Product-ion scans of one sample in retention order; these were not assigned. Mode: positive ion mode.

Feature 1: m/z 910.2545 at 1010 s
(145.088,121) / (149.044,193) / (155.807,124) / (158.954,108) / (189.872,122) / (225.843,150) / (281.050,318) / (283.018,652) / (285.009,240) / (299.062,242) / (336.315,113) / (341.016,532) / (355.070,1000) / (359.028,370) / (428.376,122) / (667.974,141) / (678.723,119) / (783.285,120)

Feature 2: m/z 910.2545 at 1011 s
(267.077,59) / (281.062,110) / (341.010,190) / (355.066,478) / (358.905,29) / (371.062,113) / (427.996,24) / (429.059,1000) / (445.078,49) / (503.028,136) / (577.006,62) / (637.105,45) / (649.572,42) / (650.568,53) / (651.191,40) / (873.104,91) / (874.424,51) / (875.138,59)

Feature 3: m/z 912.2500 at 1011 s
(281.019,183) / (282.951,104) / (341.016,199) / (341.968,124) / (342.914,138) / (354.974,651) / (355.971,402) / (356.957,384) / (429.037,1000) / (430.071,681) / (430.996,994) / (447.112,105) / (503.038,159) / (504.065,115) / (505.099,200) / (652.980,140) / (875.185,121) / (877.180,289)

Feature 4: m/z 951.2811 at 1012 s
(591.499,248) / (610.125,116) / (639.238,140) / (741.354,120) / (787.396,153) / (815.009,276) / (819.129,134) / (821.543,157) / (823.451,155) / (858.316,232) / (865.397,263) / (866.289,253) / (890.034,143) / (891.573,356) / (914.545,170) / (916.334,206) / (933.648,1000) / (942.601,125)

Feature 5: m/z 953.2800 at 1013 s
(252.235,333) / (500.167,462) / (560.357,395) / (571.527,322) / (610.477,374) / (804.632,399) / (817.420,873) / (818.241,378) / (867.857,641) / (868.690,823) / (879.587,543) / (893.093,334) / (908.989,409) / (911.051,411) / (917.112,748) / (922.187,384) / (934.842,1000) / (935.772,512)

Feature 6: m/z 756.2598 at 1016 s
(206.963,61) / (225.109,34) / (277.111,181) / (341.099,40) / (355.047,190) / (371.079,78) / (429.054,966) / (445.132,149) / (519.126,43) / (651.011,270) / (671.042,79) / (718.988,38) / (719.645,44) / (720.528,272) / (721.173,1000) / (737.602,50) / (738.612,75) / (739.564,36)

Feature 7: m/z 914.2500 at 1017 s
(281.053,98) / (341.012,116) / (355.018,170) / (356.121,189) / (357.113,379) / (358.131,162) / (371.062,136) / (429.031,241) / (430.060,327) / (431.131,1000) / (432.103,251) / (433.007,193) / (829.080,346) / (851.394,111) / (877.361,150) / (878.996,794) / (895.784,176) / (896.703,253)

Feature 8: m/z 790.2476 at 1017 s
(147.066,42) / (149.045,145) / (207.032,32) / (221.083,45) / (223.064,142) / (225.043,100) / (237.079,650) / (266.999,144) / (281.051,363) / (285.009,268) / (299.061,242) / (311.098,58) / (341.018,486) / (355.070,1000) / (359.029,333) / (371.102,44) / (415.036,105) / (429.088,129)

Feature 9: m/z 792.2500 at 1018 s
(149.045,319) / (223.065,173) / (237.079,946) / (238.080,198) / (239.076,238) / (281.051,516) / (282.053,140) / (283.047,191) / (285.010,285) / (299.062,339) / (341.017,348) / (342.018,178) / (343.014,349) / (355.070,1000) / (356.071,510) / (357.067,748) / (359.029,268) / (361.026,230)

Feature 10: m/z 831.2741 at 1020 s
(251.125,145) / (309.215,155) / (339.141,175) / (572.538,125) / (647.572,124) / (701.776,159) / (728.928,125) / (743.484,122) / (744.603,125) / (746.026,1000) / (761.510,143) / (769.978,222) / (771.473,512) / (772.914,318) / (793.658,134) / (796.164,136) / (812.610,882) / (813.637,819)

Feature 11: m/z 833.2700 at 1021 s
(309.190,348) / (356.280,398) / (364.233,475) / (442.050,330) / (505.544,539) / (514.120,333) / (603.780,212) / (626.298,375) / (660.128,222) / (696.811,307) / (729.556,242) / (748.129,810) / (748.917,252) / (773.578,394) / (779.879,378) / (814.827,381) / (815.607,480) / (816.559,1000)

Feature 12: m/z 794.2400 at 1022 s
(281.045,89) / (282.107,109) / (283.052,137) / (283.945,85) / (373.089,140) / (430.002,82) / (430.955,269) / (432.055,137) / (433.083,115) / (447.081,140) / (504.110,99) / (505.019,420) / (506.003,292) / (506.991,419) / (523.028,87) / (743.585,89) / (744.942,1000) / (759.072,431)

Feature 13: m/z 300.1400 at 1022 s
(95.133,76) / (97.099,65) / (107.089,52) / (171.210,74) / (186.996,242) / (195.033,46) / (196.170,98) / (201.890,88) / (211.086,202) / (212.069,73) / (240.154,81) / (245.092,64) / (258.120,121) / (259.029,66) / (264.100,72) / (265.304,165) / (283.271,1000) / (291.131,44)

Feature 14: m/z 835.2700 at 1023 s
(221.135,164) / (355.136,177) / (356.078,166) / (519.834,212) / (591.861,180) / (603.450,240) / (749.945,526) / (750.829,164) / (760.454,193) / (773.712,173) / (775.213,409) / (788.299,168) / (805.506,210) / (807.967,204) / (816.675,382) / (817.520,683) / (818.578,1000) / (822.763,209)

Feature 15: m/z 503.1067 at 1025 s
(147.066,305) / (149.045,897) / (150.189,21) / (167.056,90) / (221.084,243) / (239.096,45) / (264.269,110) / (281.051,1000) / (299.062,550) / (324.986,34) / (326.966,306) / (341.017,247) / (344.976,375) / (359.030,110) / (415.037,560) / (415.388,38) / (430.058,25) / (481.482,24)

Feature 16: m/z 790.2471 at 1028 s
(147.065,40) / (149.045,140) / (221.083,36) / (223.064,130) / (225.042,89) / (237.079,625) / (266.999,110) / (281.051,375) / (285.009,281) / (299.062,250) / (311.096,52) / (341.018,376) / (344.972,31) / (355.070,1000) / (359.029,288) / (371.101,39) / (415.039,125) / (429.089,115)

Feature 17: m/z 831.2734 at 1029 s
(357.212,442) / (441.129,414) / (498.230,453) / (657.534,650) / (694.119,416) / (695.034,369) / (743.462,642) / (745.534,405) / (746.221,961) / (767.217,431) / (770.710,586) / (771.580,1000) / (773.238,726) / (795.005,455) / (796.050,328) / (812.100,725) / (813.038,689) / (813.708,763)

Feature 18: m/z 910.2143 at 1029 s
(149.045,681) / (221.084,464) / (223.063,294) / (225.045,196) / (239.096,184) / (266.998,218) / (281.052,374) / (283.020,1000) / (285.009,267) / (299.063,362) / (341.017,415) / (355.071,686) / (359.027,318) / (400.984,408) / (415.035,415) / (429.086,150) / (460.949,386) / (475.002,506)

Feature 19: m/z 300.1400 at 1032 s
(152.109,52) / (153.136,49) / (177.092,146) / (188.224,78) / (199.082,149) / (208.189,50) / (211.116,79) / (214.893,78) / (223.772,73) / (237.270,63) / (240.180,77) / (256.316,52) / (265.196,216) / (271.918,46) / (279.936,88) / (282.257,387) / (283.160,1000) / (284.252,61)

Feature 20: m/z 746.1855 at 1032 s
(149.044,68) / (207.032,54) / (221.084,25) / (223.064,390) / (225.043,191) / (266.999,150) / (281.051,439) / (285.009,304) / (299.062,255) / (341.018,191) / (344.974,46) / (355.070,1000) / (359.028,119) / (400.984,116) / (415.035,74) / (429.088,84) / (534.972,35) / (667.479,28)

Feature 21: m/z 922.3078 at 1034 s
(281.084,150) / (355.057,1000) / (429.171,131) / (503.058,287) / (577.156,121) / (593.072,118) / (785.597,132) / (813.530,133) / (814.457,237) / (815.261,179) / (837.000,372) / (837.865,241) / (859.356,125) / (861.582,189) / (886.240,104) / (903.847,319) / (904.733,380) / (905.731,273)

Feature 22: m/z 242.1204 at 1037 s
(81.005,92) / (127.153,61) / (138.085,71) / (140.035,82) / (169.126,75) / (169.986,81) / (182.029,756) / (183.082,150) / (184.003,160) / (185.059,242) / (196.057,211) / (197.196,64) / (200.098,307) / (206.088,73) / (208.260,119) / (214.214,67) / (224.088,1000) / (225.228,175)

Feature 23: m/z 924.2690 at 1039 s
(147.065,40) / (149.045,135) / (207.032,32) / (221.084,60) / (223.064,148) / (225.043,115) / (266.999,157) / (281.051,312) / (285.010,301) / (299.062,216) / (324.988,32) / (341.018,487) / (355.070,1000) / (359.028,305) / (371.101,44) / (415.039,38) / (429.088,127) / (445.119,18)

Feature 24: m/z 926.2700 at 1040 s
(149.045,204) / (223.064,187) / (225.044,140) / (266.999,161) / (281.051,375) / (282.051,131) / (285.010,375) / (286.011,142) / (299.062,229) / (341.017,389) / (342.018,165) / (343.015,233) / (355.070,1000) / (356.070,430) / (357.067,579) / (359.030,270) / (360.029,118) / (361.025,218)

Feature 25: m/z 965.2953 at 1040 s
(232.993,123) / (355.312,356) / (520.931,268) / (575.313,140) / (645.227,163) / (707.172,235) / (710.422,209) / (737.764,130) / (741.731,189) / (808.680,285) / (830.517,397) / (886.552,102) / (898.170,222) / (901.595,141) / (905.525,558) / (929.481,366) / (947.568,1000) / (948.698,181)

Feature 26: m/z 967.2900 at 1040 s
(224.230,115) / (355.244,315) / (416.144,202) / (520.420,274) / (637.088,158) / (638.139,184) / (646.446,152) / (654.276,163) / (657.416,188) / (806.502,160) / (837.663,172) / (882.257,301) / (882.921,141) / (903.939,169) / (930.015,115) / (931.703,305) / (945.587,295) / (949.925,1000)

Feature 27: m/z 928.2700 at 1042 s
(342.921,87) / (355.002,214) / (355.966,116) / (357.105,228) / (358.001,100) / (359.049,67) / (371.031,98) / (371.979,67) / (373.062,129) / (428.984,210) / (430.064,218) / (430.989,494) / (432.014,235) / (433.056,180) / (446.989,94) / (505.122,75) / (892.217,216) / (893.109,1000)

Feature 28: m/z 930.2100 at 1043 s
(929.281,1000) / (930.151,753)

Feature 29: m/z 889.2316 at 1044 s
(253.029,203) / (262.032,128) / (281.067,231) / (341.045,299) / (355.013,545) / (429.136,1000) / (503.008,183) / (542.957,175) / (631.437,98) / (657.528,124) / (661.289,152) / (759.617,131) / (804.722,119) / (829.295,241) / (854.494,142) / (870.593,186) / (871.909,132) / (873.152,128)

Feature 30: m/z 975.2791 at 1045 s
(342.937,215) / (490.296,266) / (510.357,177) / (559.572,385) / (586.297,443) / (593.051,343) / (662.883,318) / (890.310,313) / (898.647,298) / (915.630,234) / (930.631,203) / (939.494,213) / (940.409,257) / (956.811,224) / (957.843,349) / (959.297,1000) / (966.813,207) / (972.718,360)

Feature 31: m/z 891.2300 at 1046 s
(267.105,88) / (355.211,648) / (415.170,125) / (429.062,884) / (431.052,1000) / (505.124,94) / (555.371,164) / (627.447,105) / (653.327,171) / (689.614,110) / (733.390,165) / (755.539,138) / (761.464,78) / (784.565,182) / (851.551,103) / (856.238,184) / (873.039,305) / (873.830,375)

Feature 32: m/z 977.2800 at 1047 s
(340.931,262) / (375.223,139) / (429.189,472) / (523.270,241) / (545.122,224) / (571.323,334) / (613.591,202) / (629.456,229) / (635.628,326) / (651.302,591) / (717.545,185) / (755.051,385) / (840.868,292) / (856.022,159) / (891.865,1000) / (894.476,481) / (915.747,618) / (940.834,319)

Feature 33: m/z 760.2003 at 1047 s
(147.066,22) / (149.045,73) / (207.032,76) / (221.085,21) / (223.064,477) / (225.043,210) / (266.999,154) / (281.051,544) / (285.010,279) / (297.082,42) / (299.062,372) / (341.018,264) / (355.070,1000) / (359.029,178) / (371.101,50) / (400.984,23) / (415.037,37) / (429.089,123)

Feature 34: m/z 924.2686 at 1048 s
(149.045,132) / (207.032,52) / (221.084,43) / (223.063,137) / (225.043,107) / (266.999,162) / (281.051,357) / (285.010,357) / (299.061,218) / (324.982,50) / (341.017,492) / (355.070,1000) / (359.028,295) / (371.101,55) / (400.982,35) / (429.088,116) / (436.227,34) / (765.932,37)

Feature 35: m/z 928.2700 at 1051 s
(340.972,152) / (344.046,95) / (355.180,166) / (356.038,148) / (357.120,301) / (358.130,90) / (359.118,101) / (372.123,113) / (373.202,198) / (374.171,93) / (429.067,256) / (430.085,230) / (431.047,652) / (432.082,210) / (433.139,250) / (447.158,133) / (892.495,411) / (893.149,1000)

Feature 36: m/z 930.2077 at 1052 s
(896.058,1000)

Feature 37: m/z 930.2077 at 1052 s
(357.081,302) / (358.042,221) / (359.076,169) / (372.050,114) / (374.050,139) / (430.086,174) / (430.995,454) / (432.101,432) / (433.081,513) / (434.033,142) / (449.196,164) / (894.256,405) / (895.100,1000) / (911.747,116)

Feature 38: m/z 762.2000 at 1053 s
(223.064,697) / (224.064,173) / (225.046,267) / (266.998,187) / (281.051,667) / (282.052,268) / (283.048,329) / (285.009,258) / (287.007,150) / (299.061,366) / (300.062,148) / (301.059,220) / (341.017,283) / (343.015,192) / (355.070,1000) / (356.070,560) / (357.068,960) / (359.028,198)

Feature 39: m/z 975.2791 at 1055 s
(321.185,295) / (614.718,273) / (677.039,227) / (768.135,245) / (789.785,230) / (813.221,254) / (841.649,301) / (845.660,224) / (884.976,213) / (887.763,304) / (890.229,1000) / (893.683,266) / (929.082,273) / (955.626,223) / (956.791,242) / (957.856,289) / (959.982,232) / (964.054,225)

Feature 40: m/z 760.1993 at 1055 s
(149.045,55) / (184.074,25) / (207.032,64) / (221.085,19) / (223.064,498) / (225.043,164) / (266.999,128) / (281.051,476) / (285.010,222) / (297.082,50) / (299.062,313) / (341.018,240) / (355.070,1000) / (359.028,169) / (371.101,70) / (400.986,16) / (415.037,31) / (429.088,134)

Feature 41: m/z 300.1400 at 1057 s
(72.106,60) / (119.028,106) / (167.027,296) / (182.005,135) / (208.959,50) / (211.137,171) / (212.200,57) / (214.875,122) / (226.219,103) / (239.897,60) / (241.147,225) / (245.095,112) / (257.126,181) / (258.252,100) / (265.207,151) / (282.053,424) / (283.071,1000) / (289.096,224)

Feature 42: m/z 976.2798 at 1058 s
(269.914,203) / (615.520,161) / (645.015,266) / (646.548,231) / (657.286,263) / (707.457,161) / (729.526,235) / (755.550,196) / (807.689,195) / (871.651,216) / (891.976,1000) / (892.836,230) / (900.971,231) / (903.548,163) / (912.638,304) / (918.141,310) / (919.373,244) / (959.614,391)

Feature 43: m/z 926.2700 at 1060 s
(280.981,63) / (283.033,63) / (340.919,85) / (354.993,193) / (356.051,155) / (357.041,130) / (371.080,141) / (373.107,104) / (428.984,646) / (430.085,309) / (431.032,440) / (445.004,97) / (446.135,90) / (447.054,124) / (519.096,87) / (653.197,67) / (890.191,169) / (891.077,1000)

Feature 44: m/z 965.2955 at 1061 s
(337.061,406) / (338.146,225) / (416.052,117) / (559.153,119) / (634.207,135) / (707.260,165) / (708.109,238) / (847.325,128) / (879.935,587) / (904.733,178) / (907.051,190) / (927.360,191) / (930.121,959) / (933.198,114) / (933.951,118) / (946.827,390) / (947.654,1000) / (948.656,374)

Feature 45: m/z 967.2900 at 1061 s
(267.072,205) / (424.296,192) / (430.054,180) / (489.579,205) / (548.186,210) / (573.332,179) / (616.423,177) / (635.421,187) / (705.443,242) / (710.205,254) / (762.149,227) / (782.131,219) / (882.691,238) / (932.245,746) / (948.807,553) / (949.606,1000) / (950.768,245) / (958.051,169)

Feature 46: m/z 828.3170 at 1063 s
(341.126,46) / (355.163,90) / (371.316,48) / (429.114,1000) / (445.186,90) / (651.024,96) / (665.204,31) / (666.030,57) / (667.121,467) / (692.626,22) / (743.024,57) / (766.039,25) / (768.187,27) / (782.010,35) / (792.243,24) / (809.912,65) / (810.846,64) / (811.619,33)

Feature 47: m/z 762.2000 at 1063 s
(223.064,621) / (224.064,142) / (225.045,324) / (266.999,211) / (281.051,622) / (282.051,190) / (283.048,287) / (285.010,353) / (287.007,174) / (299.061,416) / (300.062,130) / (301.059,198) / (341.017,233) / (343.016,185) / (355.070,1000) / (356.070,535) / (357.067,764) / (359.030,136)

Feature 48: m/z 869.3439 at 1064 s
(255.175,275) / (380.179,240) / (605.562,202) / (696.659,277) / (733.250,247) / (753.571,282) / (755.711,197) / (784.002,967) / (808.781,249) / (809.763,456) / (811.262,576) / (815.913,217) / (833.128,399) / (835.167,241) / (850.428,823) / (851.105,562) / (851.805,1000) / (852.543,647)

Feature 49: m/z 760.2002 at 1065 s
(149.045,44) / (207.032,60) / (209.012,17) / (223.064,436) / (225.043,159) / (266.999,139) / (281.051,478) / (285.010,251) / (297.082,43) / (299.062,318) / (339.037,10) / (341.018,182) / (355.070,1000) / (359.028,121) / (371.100,56) / (415.036,21) / (429.089,110)

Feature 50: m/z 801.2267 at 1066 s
(430.830,203) / (459.220,186) / (599.387,186) / (631.650,174) / (661.736,198) / (665.021,243) / (667.577,154) / (671.128,268) / (699.649,207) / (713.779,162) / (716.207,687) / (740.716,349) / (741.515,332) / (742.832,357) / (765.287,560) / (782.570,1000) / (783.651,994) / (784.804,267)

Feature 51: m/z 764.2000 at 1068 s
(223.064,428) / (224.064,197) / (225.059,277) / (227.040,122) / (281.051,312) / (282.052,221) / (283.048,405) / (285.009,166) / (287.007,228) / (299.061,192) / (300.062,136) / (301.060,279) / (343.015,153) / (355.070,398) / (356.070,378) / (357.068,1000) / (358.068,383) / (359.065,284)

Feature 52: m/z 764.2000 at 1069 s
(267.037,96) / (268.874,146) / (355.088,319) / (356.098,318) / (357.014,1000) / (358.036,419) / (359.000,341) / (371.056,507) / (372.045,396) / (373.064,973) / (374.075,419) / (375.057,422) / (430.241,88) / (431.056,254) / (432.169,87) / (433.073,161) / (447.071,124) / (449.065,147)

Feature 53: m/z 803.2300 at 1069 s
(413.248,809) / (430.101,246) / (513.351,186) / (573.263,167) / (614.496,237) / (652.095,164) / (667.403,200) / (673.391,187) / (717.378,177) / (718.294,251) / (742.288,602) / (743.061,268) / (743.676,1000) / (745.562,471) / (767.206,380) / (773.675,273) / (784.826,618) / (785.689,1000)

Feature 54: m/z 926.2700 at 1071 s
(281.078,153) / (341.100,162) / (355.044,792) / (356.102,242) / (357.103,400) / (371.213,336) / (372.228,137) / (429.028,920) / (430.062,448) / (431.064,785) / (445.113,241) / (446.160,166) / (447.157,220) / (519.161,153) / (521.221,223) / (653.177,194) / (890.729,895) / (891.366,1000)

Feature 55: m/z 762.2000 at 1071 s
(223.064,741) / (224.064,141) / (225.046,269) / (266.998,176) / (281.051,633) / (282.051,228) / (283.048,311) / (285.010,347) / (287.006,159) / (299.061,412) / (300.063,172) / (301.059,202) / (343.015,125) / (355.070,1000) / (356.071,515) / (357.068,987) / (359.029,149) / (431.088,149)

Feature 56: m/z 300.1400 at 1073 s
(106.080,155) / (114.097,53) / (116.016,70) / (153.076,51) / (168.161,89) / (173.197,43) / (183.074,59) / (199.146,41) / (209.261,69) / (223.075,61) / (240.151,156) / (241.152,98) / (242.224,265) / (244.155,49) / (258.948,95) / (266.159,43) / (282.259,1000) / (283.275,886)

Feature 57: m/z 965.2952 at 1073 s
(309.283,241) / (486.156,143) / (757.235,151) / (829.894,158) / (847.597,157) / (865.479,144) / (880.909,489) / (881.898,142) / (892.313,297) / (904.520,160) / (905.760,230) / (908.053,197) / (930.572,174) / (931.225,498) / (945.807,180) / (947.797,666) / (948.763,1000) / (949.612,581)

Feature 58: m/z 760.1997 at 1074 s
(149.045,38) / (184.073,31) / (207.032,71) / (209.012,23) / (223.064,424) / (225.043,177) / (266.999,122) / (281.051,454) / (285.010,241) / (297.082,41) / (299.062,301) / (341.017,135) / (355.070,1000) / (359.029,91) / (371.101,62) / (373.077,12) / (415.040,14) / (429.089,103)

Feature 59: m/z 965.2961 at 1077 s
(337.024,222) / (338.134,116) / (485.119,226) / (486.095,292) / (560.236,123) / (634.133,142) / (829.282,161) / (879.873,436) / (880.874,162) / (901.624,177) / (902.732,251) / (904.875,168) / (907.315,193) / (929.403,138) / (930.095,440) / (946.556,239) / (947.636,1000) / (948.728,348)

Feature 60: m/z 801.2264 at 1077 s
(92.896,406) / (112.920,376) / (174.092,444) / (184.074,1000) / (263.109,504) / (272.876,473) / (299.841,451) / (385.302,510) / (399.356,425) / (449.023,470) / (454.086,431) / (486.936,586) / (539.464,432) / (576.754,499) / (598.717,468)

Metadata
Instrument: LTQ Velos ETD
Study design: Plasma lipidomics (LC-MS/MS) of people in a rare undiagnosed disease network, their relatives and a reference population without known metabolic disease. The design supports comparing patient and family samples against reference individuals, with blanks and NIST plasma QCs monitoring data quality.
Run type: blank
Method: LC-MS/MS lipidomics positive mode
Data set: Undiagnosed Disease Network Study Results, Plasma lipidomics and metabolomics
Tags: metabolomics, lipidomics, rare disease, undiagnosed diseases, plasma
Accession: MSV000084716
